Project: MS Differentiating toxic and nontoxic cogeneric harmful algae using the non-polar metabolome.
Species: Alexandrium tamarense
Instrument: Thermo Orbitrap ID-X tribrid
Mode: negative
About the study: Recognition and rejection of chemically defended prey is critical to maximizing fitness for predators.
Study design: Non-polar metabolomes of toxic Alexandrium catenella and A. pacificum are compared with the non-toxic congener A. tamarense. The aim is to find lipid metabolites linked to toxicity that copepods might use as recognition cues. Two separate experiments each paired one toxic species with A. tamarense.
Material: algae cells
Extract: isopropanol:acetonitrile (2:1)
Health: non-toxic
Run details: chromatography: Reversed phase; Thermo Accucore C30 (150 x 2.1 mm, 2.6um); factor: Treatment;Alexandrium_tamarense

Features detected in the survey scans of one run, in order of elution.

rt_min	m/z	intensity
1.49	275.202	2.1e5
1.49	672.353	1.4e5
1.49	376.249	1.3e5
1.49	669.383	1.2e5
1.49	575.290	1.0e5
1.50	721.365	1.2e5
1.50	805.402	1.1e5
1.50	355.168	9.2e4
1.51	601.356	1.7e5
1.52	580.349	4.4e5
1.52	574.286	3.1e5
1.52	420.229	2.4e5
1.52	653.382	1.2e5
1.52	827.407	1.0e5
1.52	319.191	9.0e4
1.53	511.292	4.7e5
1.53	1053.047	1.3e5
1.53	688.425	1.2e5
1.53	550.270	1.2e5
1.54	671.349	4.3e5
1.54	556.349	4.3e5
1.54	548.273	3.1e5
1.54	653.318	3.0e5
1.54	1069.596	2.1e5
1.54	314.168	1.9e5
1.54	1026.482	1.6e5
1.54	312.168	1.5e5
1.54	801.479	1.2e5
1.54	379.156	1.1e5
1.54	633.304	9.8e4
1.54	291.200	9.4e4
1.55	1055.045	2.6e5
1.55	422.255	2.5e5
1.55	173.435	1.6e5
1.55	933.434	1.3e5
1.55	837.483	1.2e5
1.55	747.360	9.0e4
1.55	709.344	9.0e4
1.55	747.281	8.9e4
1.56	772.504	5.1e5
